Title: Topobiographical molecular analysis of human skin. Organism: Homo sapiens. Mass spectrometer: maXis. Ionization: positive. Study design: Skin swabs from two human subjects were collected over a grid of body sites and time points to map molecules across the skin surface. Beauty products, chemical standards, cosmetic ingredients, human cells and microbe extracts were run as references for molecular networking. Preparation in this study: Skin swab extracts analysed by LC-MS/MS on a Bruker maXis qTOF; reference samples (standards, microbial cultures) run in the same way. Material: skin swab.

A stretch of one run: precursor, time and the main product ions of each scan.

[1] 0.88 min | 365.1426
105.0318 <0.232>
146.0590 <0.817>
147.1148 <0.256>
156.0731 <0.268>
164.0816 <0.292>
166.0766 <0.268>
188.0671 <1.000>
205.0943 <0.292>
206.1008 <0.256>
208.9103 <0.305>
214.0305 <0.232>
242.1302 <0.256>
243.0977 <0.451>
276.0201 <0.232>
285.2723 <0.256>
329.2420 <0.232>
363.1623 <0.366>

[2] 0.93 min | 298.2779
89.0596 <0.053>
95.0849 <0.106>
103.0739 <0.114>
109.0984 <0.122>
125.1002 <0.053>
131.1033 <0.058>
137.1261 <0.061>
149.1304 <0.071>
153.1294 <0.050>
159.1405 <0.061>
165.1657 <0.050>
187.0755 <0.056>
218.0925 <0.058>
221.2277 <0.056>
222.2254 <0.053>
239.2362 <0.143>
257.2448 <1.000>
258.2518 <0.214>
275.2551 <0.082>
279.0623 <0.056>
281.0557 <0.053>
290.1113 <0.077>

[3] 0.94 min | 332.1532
105.0332 <0.112>
142.0730 <0.064>
143.1081 <0.074>
149.0589 <1.000>
150.0621 <0.135>
151.1108 <0.078>
152.9985 <0.074>
161.0120 <0.064>
187.1490 <0.064>
209.1172 <0.071>
273.9266 <0.064>
295.1924 <0.054>
315.1111 <0.064>

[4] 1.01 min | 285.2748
95.0833 <0.059>
97.0612 <0.089>
101.0582 <0.062>
103.0742 <0.175>
111.0762 <0.059>
111.1168 <0.102>
117.0898 <0.059>
121.1012 <0.116>
125.0943 <0.086>
127.1469 <0.065>
131.1045 <0.099>
135.1160 <0.078>
139.1095 <0.062>
141.1645 <0.094>
149.1283 <0.065>
177.1627 <0.070>
187.1688 <0.137>
191.1767 <0.070>
201.1791 <0.145>
219.0654 <0.078>
243.2358 <0.062>
285.2768 <1.000>

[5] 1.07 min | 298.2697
91.0539 <0.119>
101.0982 <0.078>
103.0755 <0.103>
109.0979 <0.137>
125.1292 <0.054>
137.1333 <0.119>
139.1076 <0.059>
171.1391 <0.057>
173.1293 <0.067>
187.1664 <0.101>
189.0934 <0.057>
194.1296 <0.054>
199.9538 <0.059>
215.0790 <0.067>
221.2268 <0.057>
237.2199 <0.062>
239.2371 <0.163>
257.2457 <1.000>
258.2481 <0.155>
261.2647 <0.059>
275.2552 <0.225>
283.1710 <0.057>

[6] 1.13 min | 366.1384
109.0965 <0.214>
122.9745 <0.214>
139.0488 <0.225>
142.0658 <0.236>
147.0617 <0.236>
189.0803 <0.191>
205.1018 <0.393>
206.0522 <0.214>
207.0322 <0.236>
212.0194 <0.225>
231.1632 <0.247>
243.0981 <0.427>
257.2423 <0.270>
285.2755 <0.225>
305.1747 <0.214>
305.2024 <0.225>
341.2394 <0.214>
366.1363 <1.000>

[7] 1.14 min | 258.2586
93.0664 <0.447>
115.0718 <0.425>
116.0763 <0.404>
117.0905 <0.553>
125.0980 <0.425>
131.1066 <0.404>
133.0777 <0.404>
139.0419 <0.596>
155.0267 <0.447>
163.1280 <0.468>
177.1602 <0.404>
199.0832 <0.489>
201.1861 <0.681>
209.0598 <0.447>
219.2046 <1.000>
220.2088 <0.468>
237.2226 <0.617>
239.1510 <0.723>
240.2339 <0.425>
243.1584 <0.425>
244.1142 <0.723>
256.1500 <0.468>

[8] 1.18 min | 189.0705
91.0558 <0.127>
115.0548 <0.332>
116.0463 <0.074>
116.0632 <0.071>
117.0587 <0.064>
118.0643 <0.173>
118.0963 <0.067>
119.9487 <0.071>
121.9723 <0.088>
128.0655 <0.078>
142.0612 <0.156>
143.0687 <0.336>
144.0807 <0.449>
145.0863 <0.078>
145.9337 <0.064>
146.0593 <1.000>
147.0582 <0.110>
155.0663 <0.071>
160.0799 <0.078>
169.1938 <0.085>
171.0616 <0.078>
189.0705 <0.322>

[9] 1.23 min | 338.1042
121.1032 <0.250>
125.0957 <0.250>
146.0580 <0.325>
183.0980 <0.450>
225.0796 <0.263>
281.2868 <0.237>
290.7753 <0.263>
293.0206 <0.275>
299.2783 <0.237>
303.3506 <0.275>
336.1099 <0.287>
338.1044 <1.000>

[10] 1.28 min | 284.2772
97.0632 <0.587>
101.0571 <0.522>
103.0748 <1.000>
109.1016 <0.804>
117.0884 <0.804>
121.1033 <1.000>
123.1133 <0.500>
125.0980 <0.522>
145.1259 <0.804>
151.1475 <0.522>
167.1420 <0.478>
171.1350 <0.457>
173.1449 <0.717>
183.1139 <0.478>
187.1653 <0.457>
188.1730 <0.522>
191.1773 <0.609>
201.1872 <0.457>
215.1993 <0.935>
247.0803 <0.478>
247.2370 <0.674>
266.0473 <0.500>

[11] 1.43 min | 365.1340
152.9543 <0.058>
172.1131 <0.058>
183.0969 <0.061>
205.0832 <0.067>
243.1028 <0.061>
288.0833 <0.058>
306.1517 <0.076>
365.1351 <1.000>

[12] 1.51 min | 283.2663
89.0615 <0.318>
97.1076 <0.482>
102.0098 <0.271>
102.0620 <0.259>
103.0759 <1.000>
111.0783 <0.341>
117.0882 <0.977>
121.0989 <0.412>
125.0958 <0.553>
135.1174 <0.553>
137.1378 <0.271>
139.0231 <0.294>
149.1319 <0.318>
153.1267 <0.529>
173.1488 <0.400>
191.0668 <0.294>
209.1878 <0.294>
215.1930 <0.353>
229.2142 <0.412>
247.2241 <0.271>
251.1723 <0.318>
275.0960 <0.271>

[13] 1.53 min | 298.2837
103.0748 <0.101>
117.0883 <0.072>
123.1158 <0.056>
131.1057 <0.056>
137.1311 <0.082>
139.1066 <0.056>
139.1451 <0.056>
144.0492 <0.064>
146.1327 <0.069>
159.1331 <0.051>
163.1483 <0.056>
179.1317 <0.056>
183.1032 <0.064>
185.1472 <0.061>
239.2320 <0.245>
257.2464 <1.000>
258.2473 <0.311>
259.2494 <0.074>
270.1525 <0.056>
275.1522 <0.069>
275.2544 <0.192>
276.2647 <0.056>

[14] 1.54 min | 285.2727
95.0846 <0.598>
103.0736 <1.000>
111.0782 <0.443>
115.0750 <0.681>
117.0880 <0.443>
125.0957 <0.763>
131.1070 <0.547>
135.1132 <0.794>
139.1102 <0.608>
145.1205 <0.722>
149.1255 <0.371>
153.1256 <0.814>
163.1475 <0.629>
167.1413 <0.876>
167.1802 <0.412>
173.1530 <0.619>
177.1647 <0.547>
187.1689 <0.402>
191.1752 <0.423>
201.1846 <0.804>
205.1951 <0.382>
215.2009 <0.846>

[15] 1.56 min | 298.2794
95.0862 <0.132>
99.0793 <0.046>
101.0602 <0.046>
103.0753 <0.055>
109.1002 <0.146>
124.1237 <0.057>
133.0846 <0.048>
139.0419 <0.052>
145.1225 <0.055>
173.1580 <0.059>
183.1157 <0.052>
201.1898 <0.057>
215.1970 <0.084>
221.2249 <0.080>
239.2356 <0.146>
257.1213 <0.052>
257.2458 <1.000>
258.2496 <0.317>
275.2545 <0.235>
276.2641 <0.100>
277.2767 <0.052>
283.1909 <0.052>

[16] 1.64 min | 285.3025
101.0601 <0.473>
107.0813 <0.386>
109.0965 <0.526>
117.0926 <0.614>
121.0989 <0.404>
125.1335 <0.386>
135.1142 <0.421>
139.1131 <0.421>
157.0755 <0.386>
163.0720 <0.473>
163.1558 <0.473>
173.1561 <0.386>
187.1627 <0.737>
191.1751 <0.684>
201.1823 <0.631>
209.1898 <0.404>
227.2054 <0.473>
243.2314 <0.684>
247.2386 <1.000>
265.2496 <0.579>
283.1378 <0.439>
283.1753 <0.491>

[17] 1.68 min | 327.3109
95.0831 <0.042>
103.0813 <0.044>
109.1009 <0.055>
111.1160 <0.053>
115.0739 <0.048>
117.9948 <0.044>
131.1102 <0.051>
136.0504 <0.042>
138.1361 <0.044>
150.1324 <0.044>
153.1240 <0.046>
167.0645 <0.044>
181.0794 <0.046>
249.2583 <0.103>
267.2643 <0.154>
268.2704 <0.095>
285.2768 <1.000>
286.2835 <0.204>
297.0264 <0.059>
303.2877 <0.145>
304.2956 <0.105>
307.9946 <0.046>

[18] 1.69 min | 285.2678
95.0849 <0.301>
103.0732 <0.520>
107.0813 <0.452>
117.0940 <0.370>
123.1145 <0.493>
131.1080 <0.315>
137.1285 <0.534>
139.1091 <0.507>
143.1052 <0.315>
145.1245 <0.370>
157.1205 <0.356>
159.1381 <0.452>
167.1802 <0.356>
171.1390 <0.301>
173.1519 <0.520>
189.1863 <0.315>
215.1982 <1.000>
216.1971 <0.507>
219.2009 <0.342>
247.2322 <0.315>
260.1525 <0.315>
267.0829 <0.356>

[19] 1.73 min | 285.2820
95.0872 <0.104>
97.0612 <0.074>
97.1043 <0.077>
103.0739 <0.120>
107.0849 <0.095>
113.0609 <0.083>
117.0902 <0.233>
125.0977 <0.153>
135.1197 <0.089>
149.1334 <0.089>
159.1363 <0.104>
163.1497 <0.095>
167.1399 <0.077>
173.0925 <0.089>
173.1501 <0.114>
200.0099 <0.077>
201.1834 <0.110>
207.2183 <0.080>
229.2124 <0.120>
247.2432 <0.117>
268.9706 <0.083>
285.2778 <1.000>

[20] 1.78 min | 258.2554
97.0980 <0.438>
103.0748 <0.912>
107.0855 <0.386>
117.0906 <0.877>
121.1012 <0.491>
123.1180 <0.404>
137.1268 <0.684>
139.1475 <0.491>
142.0660 <0.438>
149.1329 <0.561>
151.0400 <0.386>
159.1374 <0.649>
168.1533 <0.456>
173.1540 <0.701>
177.1458 <0.386>
181.1554 <0.526>
187.1634 <1.000>
188.0712 <0.526>
191.0724 <0.456>
215.1973 <0.544>
219.2133 <0.404>
233.2114 <0.544>

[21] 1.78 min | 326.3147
97.0985 <0.060>
103.0748 <0.039>
107.0896 <0.044>
109.1023 <0.058>
117.0896 <0.096>
123.1202 <0.041>
124.1171 <0.044>
125.0269 <0.039>
125.1299 <0.077>
135.1175 <0.070>
137.1332 <0.053>
155.1792 <0.077>
195.1892 <0.044>
201.1889 <0.072>
215.2002 <0.067>
267.2681 <0.121>
285.2773 <1.000>
286.2787 <0.200>
287.2834 <0.079>
303.2882 <0.215>
304.2906 <0.073>
305.2931 <0.053>

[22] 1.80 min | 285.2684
97.1000 <0.548>
101.0592 <0.319>
103.0740 <1.000>
111.0773 <0.319>
111.1145 <0.460>
117.0885 <0.442>
121.1021 <0.522>
123.1164 <0.310>
125.0958 <0.566>
131.1074 <0.469>
135.1129 <0.681>
139.1101 <0.610>
145.1215 <0.327>
149.1308 <0.664>
159.1355 <0.451>
171.1382 <0.319>
173.1548 <0.584>
187.1664 <0.513>
201.1810 <0.664>
215.1992 <0.575>
233.2133 <0.327>
247.2405 <0.433>

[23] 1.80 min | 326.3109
103.0752 <0.139>
129.0891 <0.040>
137.1323 <0.070>
151.1524 <0.040>
182.1968 <0.041>
204.1730 <0.040>
216.0159 <0.056>
222.0387 <0.043>
229.2204 <0.045>
233.9770 <0.045>
249.2518 <0.054>
250.2661 <0.041>
266.1479 <0.040>
267.2624 <0.139>
268.2684 <0.076>
268.9707 <0.040>
276.1324 <0.041>
285.2764 <1.000>
286.2787 <0.243>
288.2910 <0.040>
303.2872 <0.216>
304.2874 <0.092>

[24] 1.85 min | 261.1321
115.0845 <0.119>
155.0143 <0.070>
176.9521 <0.045>
177.0171 <0.064>
188.0660 <0.074>
195.9592 <0.070>
201.9914 <0.067>
205.1002 <0.077>
207.1038 <0.067>
207.1353 <0.074>
215.1488 <0.087>
223.1243 <0.083>
225.1066 <0.067>
225.1394 <0.061>
229.1605 <0.077>
241.1010 <0.061>
244.1079 <0.090>
246.1499 <0.074>
246.1748 <0.061>
259.1176 <0.080>
261.1289 <1.000>

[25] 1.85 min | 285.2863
89.0577 <0.418>
97.0710 <0.400>
97.0995 <0.382>
109.1017 <0.455>
125.0980 <0.382>
133.0845 <0.382>
135.1174 <0.673>
139.1114 <0.618>
139.1474 <0.418>
145.1207 <0.509>
171.0973 <0.400>
173.1480 <1.000>
177.1597 <0.673>
181.1516 <0.582>
187.1672 <0.655>
215.2010 <0.455>
219.1920 <0.400>
223.1956 <0.436>
243.0994 <0.455>
243.2420 <0.491>
259.0984 <0.400>
283.0637 <0.509>

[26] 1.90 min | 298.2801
96.0902 <0.101>
103.0748 <0.082>
109.0987 <0.074>
111.1097 <0.089>
126.0538 <0.082>
133.0937 <0.093>
151.1426 <0.074>
185.0282 <0.089>
185.0849 <0.074>
195.0669 <0.078>
239.2360 <0.615>
240.2391 <0.113>
255.2280 <0.082>
257.2455 <1.000>
258.2482 <0.234>
261.0158 <0.089>
265.2243 <0.093>
268.1236 <0.113>
272.9699 <0.097>
275.2586 <0.269>
283.1737 <0.335>
296.1362 <0.097>

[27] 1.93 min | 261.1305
107.0504 <0.074>
111.0427 <0.062>
114.9118 <0.068>
115.0866 <0.065>
118.0630 <0.074>
129.9699 <0.068>
130.0619 <0.065>
141.0889 <0.062>
142.0659 <0.135>
153.0901 <0.055>
188.0668 <0.040>
188.9757 <0.068>
195.1030 <0.062>
242.1703 <0.062>
259.2489 <0.055>
261.1293 <1.000>

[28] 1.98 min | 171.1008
99.0814 <0.062>
103.0385 <0.062>
108.9576 <0.051>
109.0281 <0.102>
109.0624 <0.056>
111.0021 <0.046>
115.0760 <0.072>
123.0474 <0.059>
123.0783 <0.054>
126.0274 <0.094>
130.0085 <0.051>
138.0264 <0.067>
141.0538 <0.257>
144.0802 <0.059>
147.9915 <0.054>
151.0753 <0.051>
152.0753 <0.056>
157.0782 <0.051>
169.0480 <0.225>
171.0976 <1.000>

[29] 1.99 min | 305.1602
94.0364 <0.206>
99.0438 <0.227>
107.0382 <0.248>
107.0855 <0.217>
115.0569 <0.237>
122.0316 <0.206>
137.0586 <1.000>
138.0635 <0.258>
151.0351 <0.217>
166.0946 <0.237>
179.0546 <0.217>
181.0608 <0.206>
188.0641 <0.217>
195.0892 <0.248>
200.1647 <0.227>
205.1003 <0.227>
241.0860 <0.227>
254.1684 <0.217>
263.9923 <0.206>
269.2220 <0.206>
284.0749 <0.227>
285.2647 <0.268>

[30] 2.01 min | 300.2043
107.0484 <0.094>
107.0868 <0.090>
109.1008 <0.113>
122.0371 <0.277>
131.9813 <0.102>
133.0876 <0.090>
137.0590 <0.379>
167.9961 <0.090>
177.1098 <0.098>
199.0748 <0.094>
239.1620 <0.148>
239.2345 <0.211>
240.2364 <0.133>
257.2455 <1.000>
258.2468 <0.227>
273.1113 <0.105>
275.2553 <0.387>
276.2609 <0.125>
283.1740 <0.105>
285.1146 <0.121>
285.2826 <0.148>
298.1686 <0.109>

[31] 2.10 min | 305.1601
113.0589 <0.093>
122.0337 <0.293>
123.0407 <0.084>
137.0584 <1.000>
138.0621 <0.164>
145.0435 <0.093>
167.0697 <0.098>
168.0528 <0.098>
171.0974 <0.098>
185.0552 <0.084>
187.1599 <0.093>
197.0602 <0.107>
205.0917 <0.084>
221.0445 <0.084>
243.1016 <0.098>
258.1662 <0.164>
262.0029 <0.102>
267.0829 <0.084>
273.1140 <0.164>
285.2779 <0.147>
285.3564 <0.084>
290.1081 <0.093>

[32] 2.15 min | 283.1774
93.0664 <0.257>
97.0300 <0.218>
97.1024 <0.218>
103.0735 <1.000>
106.0285 <0.228>
108.0856 <0.228>
125.0924 <0.544>
129.0694 <0.287>
129.0988 <0.238>
133.0880 <0.535>
134.0933 <0.248>
144.9574 <0.218>
149.1313 <0.456>
173.1501 <0.416>
177.1165 <0.327>
187.1697 <0.267>
191.1782 <0.406>
201.1829 <0.416>
229.2137 <0.317>
235.0610 <0.257>
247.1335 <0.238>
265.2517 <0.436>

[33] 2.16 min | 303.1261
94.0419 <0.132>
107.0484 <0.076>
115.0504 <0.073>
122.0328 <0.193>
127.0401 <0.073>
133.0917 <0.067>
137.0592 <1.000>
138.0606 <0.098>
152.0612 <0.118>
153.0649 <0.098>
181.0607 <0.162>
195.0836 <0.078>
208.0693 <0.073>
218.1367 <0.070>
242.0934 <0.081>
242.1333 <0.073>
263.9922 <0.078>
273.1109 <0.078>
274.1121 <0.087>
283.1823 <0.073>
284.1795 <0.115>
285.2748 <0.258>

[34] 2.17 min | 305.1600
94.0389 <0.043>
106.0633 <0.033>
111.0406 <0.034>
113.0588 <0.032>
122.0359 <0.083>
127.0401 <0.037>
137.0585 <1.000>
138.0626 <0.128>
151.0277 <0.034>
152.0596 <0.032>
153.0682 <0.041>
167.0686 <0.052>
172.0635 <0.032>
181.0634 <0.041>
205.1075 <0.033>
213.0882 <0.081>
224.9813 <0.033>
225.0887 <0.037>
243.0953 <0.036>
273.1107 <0.070>
285.2767 <0.059>
286.0284 <0.033>

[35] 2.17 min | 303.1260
94.0411 <0.030>
94.0586 <0.033>
122.0350 <0.113>
123.0407 <0.065>
128.0647 <0.038>
137.0587 <1.000>
138.0615 <0.047>
149.0597 <0.032>
152.0648 <0.051>
153.0674 <0.035>
181.0607 <0.032>
240.1604 <0.032>
241.0821 <0.059>
243.0964 <0.035>
259.1049 <0.059>
270.1295 <0.035>
273.1069 <0.109>
274.1125 <0.061>
283.1741 <0.059>
284.1811 <0.047>
286.1091 <0.051>
301.1559 <0.032>

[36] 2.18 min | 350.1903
95.0126 <0.226>
95.0465 <0.226>
96.0493 <0.309>
110.0323 <0.250>
116.0699 <0.274>
139.0395 <0.274>
144.1064 <0.226>
153.0532 <0.452>
154.0589 <0.286>
155.0617 <0.262>
183.1077 <0.262>
185.0799 <1.000>
186.0822 <0.917>
200.1055 <0.238>
201.1277 <0.262>
207.1096 <0.238>
219.1273 <0.286>
220.1055 <0.357>
222.0476 <0.238>
225.1543 <0.298>
240.1111 <0.286>
303.0772 <0.262>

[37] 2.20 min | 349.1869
110.0349 <0.071>
111.0423 <0.031>
125.0607 <0.132>
127.0404 <0.031>
139.0391 <0.057>
140.0399 <0.037>
153.0519 <0.161>
154.0599 <0.129>
170.0560 <0.040>
185.0798 <1.000>
186.0829 <0.148>
211.0826 <0.058>
347.2969 <0.031>
349.1831 <0.903>

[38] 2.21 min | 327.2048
99.1150 <0.066>
123.1135 <0.061>
125.0913 <0.072>
133.0834 <0.064>
134.0749 <0.084>
149.0867 <0.064>
172.1053 <0.069>
173.1475 <0.066>
175.0862 <0.075>
177.1143 <0.116>
178.1193 <0.081>
179.1264 <0.072>
188.1649 <0.069>
229.2118 <0.072>
245.1186 <0.069>
249.2614 <0.090>
267.2675 <0.197>
268.2682 <0.116>
285.2770 <1.000>
286.2802 <0.173>
303.2827 <0.228>
325.1623 <0.145>

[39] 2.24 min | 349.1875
95.0109 <0.070>
110.0354 <0.060>
111.0427 <0.041>
124.0462 <0.041>
125.0601 <0.158>
126.0602 <0.036>
127.0370 <0.106>
139.0395 <0.085>
153.0546 <0.114>
154.0592 <0.103>
155.0349 <0.058>
155.0655 <0.047>
169.0490 <0.041>
170.0534 <0.049>
185.0799 <1.000>
186.0826 <0.172>
187.0821 <0.111>
188.0749 <0.038>
211.0752 <0.058>
253.0822 <0.041>
312.1375 <0.040>
330.2177 <0.038>

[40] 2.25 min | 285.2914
103.0768 <0.375>
112.0800 <0.393>
130.9668 <0.429>
133.0845 <0.393>
138.1291 <0.375>
156.0755 <0.536>
163.0761 <0.393>
171.0739 <0.393>
175.1546 <0.375>
181.1597 <0.393>
181.1918 <0.393>
185.1498 <0.393>
209.1908 <0.464>
223.1290 <0.393>
229.2247 <0.446>
245.8973 <0.411>
256.0353 <0.500>
261.0639 <0.411>
265.2517 <1.000>
283.1136 <0.643>
283.1499 <0.786>
283.2582 <0.518>

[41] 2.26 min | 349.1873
95.0135 <0.036>
103.0384 <0.037>
111.0426 <0.027>
125.0587 <0.044>
126.0648 <0.024>
129.1032 <0.023>
138.0239 <0.023>
153.0544 <0.061>
155.0612 <0.030>
170.0539 <0.026>
183.0779 <0.027>
185.0796 <0.276>
186.0827 <0.056>
188.0911 <0.026>
199.0858 <0.028>
200.1110 <0.028>
261.0670 <0.027>
266.1348 <0.024>
269.1152 <0.023>
271.0909 <0.027>
324.1963 <0.034>
349.1826 <1.000>

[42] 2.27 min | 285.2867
103.0747 <0.384>
111.1171 <0.450>
113.0587 <0.400>
117.0883 <0.650>
119.0900 <0.467>
129.0964 <0.450>
145.1200 <0.384>
149.1323 <0.533>
154.9400 <0.433>
158.0688 <0.400>
165.1605 <0.667>
167.1363 <0.400>
177.1607 <0.417>
188.1675 <0.417>
191.1767 <0.600>
201.1859 <0.634>
215.2012 <1.000>
229.2147 <0.567>
247.2396 <0.384>
266.2451 <0.450>
268.2560 <0.400>
283.1443 <0.867>

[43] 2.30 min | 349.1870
110.0354 <0.029>
125.0596 <0.038>
133.0433 <0.018>
138.0264 <0.017>
139.0378 <0.051>
140.0495 <0.016>
153.0531 <0.080>
154.0605 <0.029>
154.0999 <0.017>
171.0506 <0.017>
185.0796 <0.351>
186.0832 <0.048>
191.0752 <0.016>
192.0603 <0.016>
211.0737 <0.027>
212.1239 <0.016>
218.0692 <0.019>
236.0558 <0.027>
264.0763 <0.017>
275.1045 <0.023>
347.1497 <0.017>
349.1829 <1.000>

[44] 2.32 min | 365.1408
120.0816 <0.052>
137.0587 <0.054>
141.0583 <0.049>
150.1057 <0.052>
151.0914 <0.049>
167.0712 <0.093>
171.0974 <0.054>
210.0384 <0.049>
226.1101 <0.065>
228.1356 <0.057>
231.0607 <0.083>
234.1353 <0.054>
243.0655 <0.052>
243.0968 <0.052>
257.1630 <0.057>
307.1057 <0.059>
340.0290 <0.052>
341.2105 <0.052>
345.1176 <0.054>
351.1573 <0.075>
363.1599 <0.121>
365.1378 <1.000>

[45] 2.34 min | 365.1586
128.9927 <0.193>
141.0607 <0.143>
159.0002 <0.150>
185.0499 <0.150>
205.0775 <0.143>
205.0975 <0.143>
243.1039 <0.129>
245.1231 <0.171>
251.1535 <0.164>
285.1147 <0.157>
286.1395 <0.136>
289.0695 <0.136>
312.9868 <0.143>
363.1639 <1.000>

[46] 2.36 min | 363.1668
105.0331 <1.000>
123.0398 <0.588>
139.0466 <0.647>
151.0742 <0.647>
162.0658 <0.588>
163.0727 <0.677>
164.0751 <0.559>
181.0474 <0.794>
187.0865 <0.559>
203.0738 <0.529>
206.0780 <0.588>
210.1219 <0.588>
218.9537 <0.706>
221.0977 <0.559>
225.0917 <0.706>
231.1755 <0.706>
250.0739 <0.559>
265.1143 <0.617>
271.0876 <0.647>
303.1084 <0.559>
305.1263 <0.559>
306.9836 <0.588>

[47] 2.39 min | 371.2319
89.0591 <0.074>
110.0686 <0.035>
131.0716 <0.032>
133.0852 <1.000>
134.0899 <0.090>
135.1019 <0.037>
141.1115 <0.034>
160.0951 <0.032>
163.1407 <0.031>
177.1111 <0.249>
178.1216 <0.032>
221.1386 <0.051>
239.1473 <0.034>
258.0404 <0.048>
265.1758 <0.034>
283.1755 <0.058>
286.0264 <0.035>
302.8247 <0.039>
309.2730 <0.034>
326.1290 <0.043>
327.1993 <0.095>
369.1784 <0.039>

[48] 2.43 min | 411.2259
110.8773 <0.101>
111.0426 <0.219>
125.0645 <0.101>
133.0896 <0.190>
151.1020 <0.219>
155.0736 <0.143>
175.1005 <0.101>
176.1137 <0.118>
199.0958 <0.156>
217.1062 <0.143>
223.0828 <0.110>
231.1228 <0.105>
243.1212 <0.101>
268.0830 <0.198>
278.1690 <0.101>
281.0604 <0.101>
305.1588 <0.122>
310.1583 <0.101>
323.1740 <0.143>
327.1099 <0.105>
408.1236 <0.105>
409.1816 <1.000>

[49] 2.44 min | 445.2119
98.0628 <0.053>
105.0698 <0.099>
119.0511 <0.049>
122.0723 <0.051>
133.0644 <0.062>
139.0452 <0.055>
172.0884 <0.053>
185.0579 <0.051>
205.1155 <0.077>
211.1102 <0.079>
217.1217 <0.073>
229.1185 <0.071>
239.1294 <0.060>
247.1313 <0.302>
265.1423 <1.000>
266.1443 <0.298>
277.1841 <0.053>
283.0638 <0.051>
338.1799 <0.053>
389.0564 <0.055>
406.1538 <0.051>
443.2328 <0.051>

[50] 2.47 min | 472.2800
129.0633 <0.060>
129.1009 <0.057>
133.0832 <0.100>
155.0695 <0.107>
177.1129 <0.102>
211.0710 <0.060>
215.0846 <0.052>
218.0983 <0.062>
219.1218 <0.097>
239.2338 <0.065>
261.1271 <0.132>
283.1497 <0.052>
299.1029 <0.075>
305.1563 <0.117>
337.1093 <0.060>
448.3454 <0.057>
449.7652 <0.062>
454.7161 <0.068>
455.2445 <1.000>
456.2486 <0.150>
469.2405 <0.095>
472.2744 <0.262>

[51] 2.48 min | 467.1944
110.0694 <0.063>
149.8474 <0.073>
179.1050 <0.073>
195.1140 <0.083>
251.0462 <0.070>
259.0984 <0.073>
263.0432 <0.080>
268.1333 <0.066>
277.1078 <0.070>
314.1096 <0.076>
337.1240 <0.063>
338.1761 <0.066>
351.1495 <0.073>
353.2314 <0.070>
355.0348 <0.070>
451.1873 <0.073>
453.2420 <0.083>
464.1845 <0.056>
467.1884 <1.000>

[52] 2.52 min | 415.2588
89.0615 <0.110>
130.1059 <0.086>
131.0704 <0.082>
133.0847 <1.000>
134.0876 <0.098>
135.0981 <0.106>
167.9625 <0.102>
175.0967 <0.086>
177.1108 <0.800>
181.0874 <0.094>
219.1243 <0.098>
221.1353 <0.125>
265.1576 <0.153>
309.1841 <0.180>
311.1253 <0.082>
311.1948 <0.090>
327.1955 <0.153>
327.2285 <0.177>
328.1951 <0.090>
371.2173 <0.086>
372.2243 <0.165>
413.2633 <0.102>

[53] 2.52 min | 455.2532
98.0254 <0.069>
99.0425 <0.125>
111.0427 <0.128>
133.0871 <0.084>
155.0675 <0.137>
156.0768 <0.072>
177.1062 <0.100>
178.1193 <0.081>
217.1067 <0.215>
227.0970 <0.087>
239.1707 <0.072>
261.1338 <0.090>
279.0673 <0.090>
305.1583 <0.112>
324.1607 <0.072>
329.1338 <0.072>
349.1760 <0.072>
397.1133 <0.072>
449.7148 <0.075>
453.1533 <0.093>
453.2099 <0.393>
455.2472 <1.000>

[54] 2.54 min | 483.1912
137.0593 <0.736>
148.0688 <0.453>
153.1165 <0.377>
167.0772 <0.396>
177.1070 <0.377>
193.0626 <0.396>
196.0788 <0.453>
200.0070 <0.472>
209.1028 <0.396>
223.0708 <0.396>
225.1107 <0.377>
226.1069 <0.415>
247.1208 <0.453>
265.0922 <0.396>
267.1542 <0.698>
272.0993 <0.396>
285.1027 <0.434>
303.0805 <0.396>
348.1159 <0.415>
369.1454 <0.453>
480.2331 <1.000>
481.2343 <0.698>

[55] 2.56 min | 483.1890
110.0706 <0.054>
135.0504 <0.064>
137.0568 <0.180>
165.0686 <0.059>
173.0795 <0.057>
177.1044 <0.062>
191.1080 <0.054>
195.0974 <0.108>
205.0688 <0.054>
225.1107 <0.062>
237.0555 <0.057>
243.0963 <0.059>
251.0777 <0.067>
251.1313 <0.070>
258.0467 <0.054>
278.1514 <0.057>
315.1183 <0.129>
349.1518 <0.057>
451.4830 <0.057>
481.2482 <0.059>
481.3596 <0.072>
483.1828 <1.000>

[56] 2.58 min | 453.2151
109.9122 <0.058>
177.1151 <0.068>
191.0613 <0.071>
192.1208 <0.058>
199.0943 <0.071>
204.1191 <0.058>
207.0924 <0.055>
244.9691 <0.066>
250.0801 <0.066>
267.1641 <0.066>
287.1492 <0.058>
317.1013 <0.066>
367.6916 <0.066>
382.3017 <0.058>
391.1100 <0.058>
411.2059 <0.058>
421.1917 <0.071>
438.2575 <0.063>
446.9911 <0.060>
450.1703 <0.060>
451.2146 <0.110>
453.2084 <1.000>

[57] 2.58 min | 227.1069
100.9902 <0.295>
109.0613 <0.256>
109.1008 <0.282>
114.9683 <0.256>
123.0782 <0.256>
127.0737 <0.295>
143.1200 <0.269>
145.0603 <0.295>
146.9919 <0.346>
149.0600 <0.346>
151.1157 <0.244>
151.9552 <0.244>
155.1084 <0.320>
161.0953 <0.244>
164.0587 <0.308>
181.1222 <0.333>
189.0413 <0.256>
194.0934 <0.256>
209.1150 <0.308>
210.1225 <0.256>
225.1089 <1.000>
225.1478 <0.602>

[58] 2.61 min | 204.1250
95.0872 <0.057>
107.0823 <0.062>
117.0422 <0.062>
132.1014 <0.057>
133.0685 <0.062>
133.0937 <0.062>
141.0937 <0.065>
143.1065 <0.107>
143.9633 <0.065>
147.0425 <0.060>
149.0931 <0.104>
157.0781 <0.080>
158.1155 <1.000>
161.0953 <0.065>
167.1020 <0.092>
185.1174 <0.060>
186.1123 <0.062>
187.0919 <0.062>
187.1382 <0.057>
188.0640 <0.071>
202.1772 <0.149>
204.1247 <0.110>

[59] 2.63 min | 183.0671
85.0035 <0.048>
95.0484 <0.182>
123.0426 <1.000>
124.0460 <0.054>
125.0254 <0.076>
125.0576 <0.052>
126.1006 <0.050>
127.0378 <0.048>
137.0989 <0.050>
138.0356 <0.052>
139.1142 <0.056>
140.0462 <0.195>
141.0457 <0.076>
141.9560 <0.087>
145.0985 <0.048>
153.0509 <0.377>
154.0628 <0.150>
155.0365 <0.048>
155.0678 <0.371>
170.0547 <0.174>
181.0477 <0.087>
183.0637 <0.215>

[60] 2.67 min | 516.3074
177.1107 <0.078>
195.1224 <0.038>
239.1470 <0.049>
243.1275 <0.031>
287.1490 <0.043>
305.1555 <0.051>
393.2073 <0.033>
411.2237 <0.036>
437.2405 <0.031>
455.2491 <0.039>
459.2754 <0.035>
499.2733 <1.000>
500.2746 <0.317>
501.2818 <0.067>
516.3009 <0.250>
